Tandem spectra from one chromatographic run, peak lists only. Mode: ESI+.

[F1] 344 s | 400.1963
173.0958 19
191.1062 19
200.1439 20
215.1670 35
241.1215 19
245.1173 23
259.1335 26
273.1482 27
287.1273 29
301.1426 33
305.1381 31
319.1172 19
319.1536 56
329.1367 22
333.1327 30
337.1639 40
347.1483 65
347.1857 19
351.1443 31
365.1216 21
365.1591 100
383.1706 45

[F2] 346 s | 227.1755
83.0858 5
100.1121 100
121.1015 4
123.0805 4
167.0708 5
209.1180 4
209.1653 33
227.1757 45

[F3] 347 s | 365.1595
119.0857 23
152.0706 33
157.1016 32
173.0960 22
187.1121 24
199.1115 24
231.1380 22
241.1223 30
255.1385 27
259.1331 23
273.1484 26
283.1330 26
287.1274 23
301.1435 50
301.1796 22
305.1378 27
319.1540 38
329.1378 36
329.1747 25
347.1496 56
347.1864 22
365.1590 100

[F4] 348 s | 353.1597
109.0648 37
133.1014 37
147.0805 37
157.1010 36
159.1167 42
173.0964 44
187.1116 43
189.0914 36
201.0908 45
215.1074 52
229.1225 71
243.1382 48
247.1332 45
257.1174 42
271.1331 54
275.1278 50
289.1431 68
293.1382 44
307.1533 39
317.1385 50
335.1491 81
353.1595 100

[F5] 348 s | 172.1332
81.0700 5
83.0857 5
95.0855 6
109.1012 100
111.0805 4
119.0856 7
137.0961 6
155.1067 12

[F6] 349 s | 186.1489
81.0698 9
91.0542 22
93.0699 23
95.0855 68
109.1012 77
112.1121 8
119.0855 53
126.0549 11
134.0962 14
136.1122 10
137.0961 100
154.1227 35
163.1149 9
186.1490 99

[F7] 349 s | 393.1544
83.0492 43
123.0805 44
157.1017 46
159.0808 44
171.1167 47
173.0961 44
187.1118 58
225.1269 51
229.1214 50
243.1378 65
253.1226 48
257.1170 51
271.1329 64
275.1282 43
285.1479 64
299.1278 53
313.1430 79
317.1383 74
331.1535 100
359.1485 74
363.1446 55
377.1597 93

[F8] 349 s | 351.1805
143.0856 42
157.1014 42
171.1165 54
173.0967 47
185.0965 45
185.1319 44
199.1119 47
227.1075 48
227.1426 43
241.1224 46
245.1171 54
259.1327 67
273.1125 53
273.1485 42
287.1280 76
287.1643 65
305.1384 54
315.1213 57
315.1581 61
333.1326 77
333.1700 90
351.1802 100

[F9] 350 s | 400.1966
217.1222 18
245.1173 17
259.1328 25
273.1478 21
287.1270 23
291.1224 18
291.1584 23
301.1430 38
305.1376 38
315.1223 16
319.1172 18
319.1537 51
323.1489 19
329.1378 23
333.1325 30
337.1642 40
347.1487 61
347.1861 22
351.1440 35
365.1206 25
365.1594 100
383.1721 38

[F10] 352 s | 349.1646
157.1017 24
159.1169 21
161.0961 31
171.1170 23
187.1115 22
201.0904 24
201.1274 20
225.1289 21
229.1214 22
243.1385 35
257.1157 21
257.1536 29
267.1387 21
271.1327 26
285.1487 41
289.1452 21
303.1591 45
313.1432 38
317.1462 20
331.1165 21
331.1538 77
349.1653 100

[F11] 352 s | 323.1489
107.0854 27
119.0857 27
133.1011 26
145.1011 32
157.1015 33
161.0961 29
171.1167 34
173.0963 27
175.1116 31
189.0908 27
199.1120 31
203.1066 36
217.1225 49
231.1371 39
245.1171 43
259.1330 51
277.1436 46
287.1326 31
287.1640 30
305.1384 71
305.1748 46
323.1483 100

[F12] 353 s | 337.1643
107.0857 28
145.1014 38
157.1011 34
161.0958 33
171.1166 32
175.1121 31
185.0964 34
185.1323 34
189.0911 32
203.1064 31
213.1272 31
217.1218 31
231.1372 41
241.1225 34
245.1533 29
255.1376 28
259.1334 50
273.1483 69
291.1588 45
301.1427 50
319.1537 85
337.1641 100

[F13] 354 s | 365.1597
107.0855 25
145.1012 24
157.1013 24
159.1168 23
171.1164 29
185.0965 26
199.1118 28
213.1271 32
241.1224 31
245.1167 25
255.1381 28
259.1331 25
273.1488 25
283.1331 33
287.1275 27
301.1434 45
305.1385 23
319.1527 39
329.1408 34
329.1692 33
347.1494 62
365.1601 100

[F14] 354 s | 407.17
119.0854 15
135.0804 15
147.0804 17
157.1011 16
211.1118 17
227.1069 19
255.1378 19
283.1321 23
283.1691 16
297.1480 17
301.1431 17
315.1582 18
325.1424 22
329.1388 20
343.1539 27
343.1903 18
347.1509 16
361.1650 21
371.1483 26
371.1878 18
389.1568 42
407.1699 100

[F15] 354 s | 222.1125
105.0699 87
122.0964 8
148.0756 100
208.0969 9
222.1122 29

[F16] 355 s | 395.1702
107.0855 30
109.0647 27
145.1011 27
157.1018 28
183.1169 28
187.1117 30
215.1067 30
229.1230 35
243.1376 28
267.1383 28
271.1328 38
285.1487 38
299.1274 40
303.1596 32
313.1427 45
317.1384 43
331.1539 61
349.1634 31
359.1477 63
363.1450 30
377.1580 68
395.1674 100

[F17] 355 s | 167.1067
79.0544 22
81.0700 37
84.9598 27
85.0648 9
91.0542 17
93.0699 15
95.0855 6
97.0648 6
97.1011 20
102.9702 8
105.0699 8
107.0855 88
109.0648 100
120.9808 4
121.1011 27
123.0804 9
125.0961 52
131.0855 27
149.0961 31
167.1066 70

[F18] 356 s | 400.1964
255.1382 16
259.1323 23
269.1163 19
273.1122 18
273.1484 30
277.1431 19
287.1277 31
291.1585 19
301.1427 42
305.1373 33
315.1215 19
319.1536 57
323.1493 22
329.1378 20
333.1330 28
337.1642 29
347.1484 51
347.1858 19
351.1434 27
365.1215 19
365.1591 100
383.1725 38

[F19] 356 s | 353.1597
119.0856 46
145.1013 55
157.1012 52
161.0958 45
171.1165 52
173.0960 59
187.1119 48
201.1277 46
215.1063 52
229.1228 91
233.1168 50
243.1372 60
247.1327 50
257.1171 68
271.1335 50
275.1282 60
289.1431 98
307.1534 46
317.1382 78
335.1484 100
335.1850 44
353.1590 100

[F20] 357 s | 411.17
93.0698 58
109.0647 68
133.1012 58
135.0804 70
157.1013 69
173.0963 79
189.0911 69
227.1073 82
241.1221 64
255.1381 65
273.1129 63
287.1277 100
301.1436 78
315.1219 58
315.1580 73
329.1382 78
329.1750 58
333.1337 83
347.1506 85
365.1580 71
375.1818 58
393.1480 82

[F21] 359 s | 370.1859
145.1011 17
187.1120 17
215.1065 17
229.1227 25
243.1381 26
247.1334 26
257.1175 23
261.1482 20
271.1322 18
275.1277 27
289.1430 46
293.1382 26
303.1223 22
307.1537 57
317.1384 52
317.1748 26
321.1332 27
335.1119 17
335.1487 100
335.1853 30
353.1223 19
353.1595 88

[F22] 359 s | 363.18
145.1015 24
171.1168 24
225.1279 20
229.1230 22
239.1424 24
243.1375 24
253.1228 20
257.1162 22
257.1533 28
271.1328 28
281.1533 22
285.1128 22
285.1486 24
299.1282 26
299.1641 50
303.1603 20
317.1389 39
317.1754 28
327.1593 39
345.1307 36
345.1720 55
363.1804 100

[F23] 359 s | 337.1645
109.0645 27
145.1011 31
157.1011 31
161.0962 27
171.1171 32
173.0963 29
175.1116 26
185.1328 34
199.1125 29
203.1070 30
213.1275 31
217.1225 30
231.1374 41
255.1369 29
257.0583 35
259.1331 38
273.1486 55
277.1433 27
291.1585 29
301.1430 44
319.1541 90
337.1648 100

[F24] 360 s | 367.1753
107.0855 36
119.0855 40
145.1012 44
157.1006 37
161.0964 40
171.1169 40
173.0959 42
187.1115 41
199.1116 38
215.1080 38
229.1217 52
243.1374 47
257.1167 39
257.1535 39
271.1324 48
285.1484 54
289.1436 50
303.1588 66
321.1705 41
331.1535 69
349.1653 73
367.1749 100

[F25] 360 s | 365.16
119.0856 28
145.1012 25
157.1011 29
171.1165 29
201.1272 24
213.1272 28
241.1220 34
255.1382 28
259.1332 27
273.1480 24
283.1325 29
287.1272 36
301.1434 46
301.1794 24
305.1399 24
319.1543 40
329.1377 38
329.1751 29
333.1397 35
347.1490 65
347.1855 42
365.1585 100

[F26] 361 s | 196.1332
150.0914 10
164.1070 5
178.1227 100
196.1332 93

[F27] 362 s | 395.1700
109.0649 29
145.1014 29
157.1011 30
164.0700 31
171.1166 28
196.0969 28
197.1319 28
215.1068 32
229.1219 33
243.1383 30
271.1332 30
285.1483 39
289.1439 32
299.1279 32
313.1431 37
317.1383 40
331.1537 52
349.1640 39
359.1452 39
359.1902 34
377.1584 61
395.1668 100

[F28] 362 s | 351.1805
107.0856 44
157.1016 53
159.1169 47
164.0711 61
171.1169 45
199.1115 44
203.1067 50
213.1286 50
217.1232 53
227.1070 50
231.1384 44
245.1170 48
259.1320 50
269.1534 49
287.1286 54
287.1642 67
291.1230 42
305.1376 51
315.1587 79
333.1331 71
333.1697 87
351.1797 100

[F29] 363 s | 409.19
105.0699 33
109.0648 33
171.1169 35
173.0955 41
189.0908 36
225.1280 34
229.1225 40
243.1016 34
257.1168 34
267.1385 33
271.1331 38
285.1484 40
299.1275 38
313.1430 44
327.1585 40
331.1548 33
345.1701 58
363.1812 52
373.1631 49
377.1647 34
391.1767 74
409.1878 100

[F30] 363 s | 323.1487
109.0649 36
119.0855 40
145.1010 28
157.1009 35
159.1167 31
171.1169 32
175.1115 28
185.1324 27
199.1118 32
203.1067 34
217.1223 45
227.1060 30
231.1375 35
245.1174 43
259.1328 57
263.1281 29
277.1434 47
287.1276 42
287.1639 34
305.1382 76
305.1744 40
323.1490 100

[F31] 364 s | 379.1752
189.0912 21
199.1115 23
213.1274 24
215.1069 21
229.1221 19
241.1228 19
245.1173 18
255.1381 32
269.1212 20
269.1525 28
273.1481 26
283.1329 27
297.1479 33
301.1436 30
315.1221 19
315.1588 49
319.1555 18
333.1708 27
343.1537 42
361.1267 24
361.1658 51
379.1750 100

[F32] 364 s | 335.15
145.1010 22
157.1012 25
159.1170 22
171.1169 27
173.0960 20
183.1169 25
185.1322 20
187.1119 27
197.1328 20
201.1271 20
215.1067 21
225.1273 21
229.1227 33
243.1375 29
257.1165 25
271.1331 33
271.1657 25
289.1436 40
299.1279 20
317.1387 47
317.1745 28
335.1479 100

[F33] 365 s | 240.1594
110.0603 6
133.1009 5
136.0757 8
165.1276 14
176.1069 30
184.0966 5
191.1067 18
208.1333 100
240.1577 32

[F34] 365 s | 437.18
95.0491 16
95.0855 16
107.0855 18
119.0855 14
159.0805 13
171.1172 18
183.1172 14
227.1068 15
229.1226 13
267.1382 14
281.1534 15
295.1328 14
299.1272 15
313.1437 13
327.1226 13
327.1589 14
359.1486 18
373.1657 22
401.1572 14
405.1535 13
419.1635 27
437.1779 100

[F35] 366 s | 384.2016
229.1226 20
233.1178 15
243.1373 29
257.1528 28
261.1485 16
271.1329 26
275.1630 19
285.1488 32
289.1433 31
303.1224 30
303.1590 66
307.1540 26
313.1435 23
317.1384 26
321.1332 35
321.1699 48
331.1541 62
335.1496 23
349.1276 39
349.1650 100
367.1376 34
367.1760 60

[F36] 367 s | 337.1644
145.1012 25
157.1013 31
161.0964 24
171.1171 26
173.0964 24
175.1118 25
185.1328 26
187.1124 27
191.1070 24
199.1123 26
203.1068 25
213.1268 29
217.1226 40
231.1378 35
245.1537 36
255.1377 28
259.1318 28
273.1483 59
291.1588 43
301.1432 49
319.1540 79
337.1648 100

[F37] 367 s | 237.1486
93.0699 4
99.0440 4
107.0854 4
109.0648 5
119.0855 4
121.0648 6
131.0856 5
133.1012 4
135.0803 6
137.0596 4
139.0754 4
149.0963 4
159.1169 26
161.0958 3
163.0753 9
173.1324 4
177.0912 3
177.1275 9
181.0859 15
191.1064 3
219.1380 9
237.1485 100

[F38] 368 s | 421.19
109.0648 16
121.1010 16
123.0804 20
133.1012 18
157.1008 25
171.1170 20
173.0961 16
183.1172 18
185.0959 17
216.1755 16
217.1780 26
269.1537 16
297.1486 25
315.1588 17
329.1751 16
339.1590 26
343.1545 21
357.1699 29
385.1631 30
389.1651 16
403.1775 49
421.1874 100

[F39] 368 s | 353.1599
107.0854 29
119.0857 29
145.1012 27
159.1170 27
187.1114 31
201.1273 27
229.1222 47
233.1169 35
243.1378 44
247.1321 34
257.1172 39
257.1538 32
261.1479 28
271.1322 26
275.1274 48
289.1435 55
307.1538 48
317.1388 52
317.1746 30
335.1484 68
336.1505 31
353.1585 100

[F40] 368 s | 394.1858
93.0699 40
107.0853 37
109.0647 34
119.0855 43
157.1014 52
171.1167 37
173.0965 44
183.1170 34
211.1125 36
225.1273 38
229.1215 35
243.1383 34
257.1168 43
271.1328 70
285.1487 56
299.1275 35
313.1434 49
317.1392 48
331.1540 76
349.1653 35
359.1485 48
377.1559 100

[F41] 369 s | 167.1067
79.0544 17
81.0701 9
84.9598 29
85.0285 27
93.0699 9
102.9703 7
107.0856 100
109.0648 21
117.0699 22
120.9808 5
121.1012 6
135.0804 28
149.0962 6
167.1067 50

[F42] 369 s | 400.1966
204.1749 34
227.1071 21
233.1169 39
241.1227 30
245.1176 23
259.1333 28
273.1488 29
287.1275 30
291.1222 24
301.1428 35
305.1378 38
315.1585 24
319.1538 61
323.1484 23
333.1333 29
337.1645 33
347.1485 59
347.1861 28
351.1436 43
365.1593 100
365.1967 21
383.1705 46

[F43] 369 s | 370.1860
159.1165 20
187.1115 23
215.1070 21
229.1228 25
233.1166 19
243.1382 26
257.1170 23
257.1537 16
261.1480 23
271.1334 26
275.1278 32
289.1432 62
293.1383 28
303.1219 27
307.1538 54
317.1382 45
317.1743 34
321.1332 33
335.1117 19
335.1487 100
335.1852 37
353.1593 90

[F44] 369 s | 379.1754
145.1008 24
157.1013 25
159.1168 26
161.0961 24
173.0963 31
185.0971 23
211.1116 23
213.1280 23
241.1219 25
255.1383 32
269.1541 39
283.1328 24
287.1643 23
297.1482 32
301.1434 37
315.1592 46
319.1556 23
333.1700 46
343.1544 46
347.1522 29
361.1654 70
379.1751 100

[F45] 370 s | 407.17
95.0492 12
109.0648 18
119.0860 16
173.0967 13
187.1121 13
209.1331 14
215.1072 12
223.1115 13
269.1175 13
269.1532 12
277.0447 14
297.1474 16
301.1430 17
311.1273 13
329.1391 16
343.1538 23
361.1651 23
371.1452 17
375.1441 19
389.1543 30
389.2066 21
407.1682 100

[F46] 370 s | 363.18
107.0854 27
112.0395 40
119.0856 27
144.0657 51
157.1015 32
171.1167 26
198.0221 33
225.1275 32
229.1227 28
239.1436 28
271.1336 30
281.1535 26
285.1484 29
299.1284 27
299.1644 56
315.0639 58
317.1380 26
317.1749 41
327.1593 35
345.1332 34
345.1703 73
363.1801 100

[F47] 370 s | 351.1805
150.0551 73
157.1014 42
159.0808 35
159.1166 42
171.1169 41
185.1329 43
199.1116 41
227.1071 38
231.1019 37
231.1377 38
245.1161 40
259.1331 47
273.1469 43
287.1285 59
287.1645 61
305.1373 47
305.1745 39
315.1584 61
319.1648 98
333.1326 64
333.1694 88
351.1801 100

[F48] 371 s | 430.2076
105.0699 43
109.0647 39
229.1224 51
289.1427 65
299.1267 40
307.1537 44
317.1384 68
321.1332 47
331.1536 56
335.1116 39
335.1490 85
345.1328 42
349.1280 41
349.1646 88
359.1490 42
363.1438 75
367.1767 47
377.1585 69
381.1543 76
395.1716 100
398.2335 45
413.1806 40

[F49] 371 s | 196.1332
150.0914 11
164.1069 5
178.1227 100
196.1332 84

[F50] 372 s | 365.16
105.0700 34
157.1012 26
171.1169 24
199.1120 27
213.1270 33
217.1227 27
231.1369 24
241.1221 33
255.1382 32
259.1327 44
273.1490 28
283.1332 32
287.1280 30
287.1646 23
301.1434 56
319.1545 40
329.1422 37
329.1702 35
333.1388 23
347.1493 73
347.1866 36
365.1587 100

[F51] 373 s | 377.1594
83.0493 19
95.0494 16
119.0855 15
129.0546 40
133.1007 16
157.1014 16
167.1432 31
211.1122 14
229.1224 14
239.1649 19
253.1223 19
255.1370 15
267.1375 15
271.1326 18
285.1487 20
299.1281 15
313.1433 23
313.1797 14
331.1532 23
359.1493 39
359.1871 19
377.1582 100

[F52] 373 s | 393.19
83.0492 29
109.0647 30
119.0856 31
157.1014 33
197.1328 29
227.1073 30
255.1381 32
269.1175 30
269.1530 29
283.1330 31
297.1485 29
301.1429 34
311.1643 42
315.1231 29
315.1590 29
329.1390 40
329.1757 37
347.1494 34
357.1701 50
375.1387 53
375.1849 46
393.1915 100

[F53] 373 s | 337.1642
145.1017 28
157.1012 31
159.0806 24
171.1167 32
175.1111 28
185.1327 25
199.1117 24
203.1069 25
213.1272 30
217.1227 30
231.1371 34
241.1227 25
245.1531 26
255.1383 27
259.1326 36
273.1483 44
286.0109 29
291.1589 38
301.1428 45
301.1792 25
319.1534 73
337.1642 100

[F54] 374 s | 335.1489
107.0856 20
145.1015 20
159.1174 23
171.1172 24
173.0959 25
173.1328 20
187.1117 23
197.1328 23
215.1071 29
229.1224 34
243.1373 35
257.1165 34
271.1331 41
271.1666 30
275.1280 23
289.1434 39
299.1275 22
299.1641 32
303.1306 24
317.1389 48
317.1751 45
335.1476 100

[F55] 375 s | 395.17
119.0856 29
159.1168 32
187.1122 29
189.0913 29
203.1061 40
211.1127 36
215.1075 29
229.1223 31
243.1381 34
271.1330 48
285.1488 43
289.1432 31
299.1276 38
313.1428 40
317.1383 39
331.1537 69
349.1642 39
359.1481 47
359.1861 37
363.1437 30
377.1573 65
395.1661 100

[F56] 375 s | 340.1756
112.1121 15
159.1170 15
173.1327 12
191.1064 13
199.1119 41
201.1275 19
207.1016 18
217.1225 32
227.1073 13
231.1382 17
245.1168 33
259.1332 24
273.1124 14
277.1436 32
287.1273 19
287.1637 14
291.1227 14
305.1379 100
305.1742 24
323.1489 68
323.1850 13
340.1781 17

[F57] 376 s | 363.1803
107.0854 25
109.0647 22
159.1170 23
171.1168 28
183.1168 22
192.1018 23
199.1116 23
225.1280 25
239.1430 29
257.1183 22
257.1536 28
267.1378 22
271.1691 30
281.1535 26
285.1471 22
299.1640 53
317.1418 28
317.1700 27
327.1587 39
345.1323 27
345.1703 59
363.1801 100

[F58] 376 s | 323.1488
109.0648 32
119.0854 38
145.1012 35
157.1013 34
159.1166 41
171.1165 35
173.1325 64
175.1122 40
185.0955 31
187.1119 33
199.1117 41
203.1068 37
217.1229 51
231.1375 43
245.1167 44
259.1331 62
263.1267 31
277.1435 41
287.1642 45
305.1383 65
305.1744 56
323.1477 100

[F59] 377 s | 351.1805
109.0648 26
157.1008 27
159.1172 28
164.0706 56
171.1167 30
173.0964 29
185.1325 30
196.0969 46
199.1114 27
217.1226 28
245.1167 32
255.1378 34
259.1318 28
269.1535 31
273.1485 37
287.1642 40
305.1371 27
305.1740 27
315.1585 45
333.1328 32
333.1694 64
351.1790 100

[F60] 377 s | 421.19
105.0700 14
119.0851 21
121.0650 14
123.0805 15
145.1013 16
147.0807 14
155.0705 18
159.1170 15
200.0996 16
225.1281 17
255.1382 15
283.1327 16
297.1481 25
311.1643 18
315.1589 17
325.1424 16
329.1737 15
339.1596 20
357.1694 26
385.1606 26
403.1732 35
421.1883 100

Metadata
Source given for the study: environmental samples
Instrument: Q Exactive
Study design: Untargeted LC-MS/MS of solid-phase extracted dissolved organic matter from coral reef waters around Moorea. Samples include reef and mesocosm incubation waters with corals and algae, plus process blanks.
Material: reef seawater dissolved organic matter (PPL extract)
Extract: solid-phase extraction (PPL)
Setting: coral reef, Moorea
Dataset: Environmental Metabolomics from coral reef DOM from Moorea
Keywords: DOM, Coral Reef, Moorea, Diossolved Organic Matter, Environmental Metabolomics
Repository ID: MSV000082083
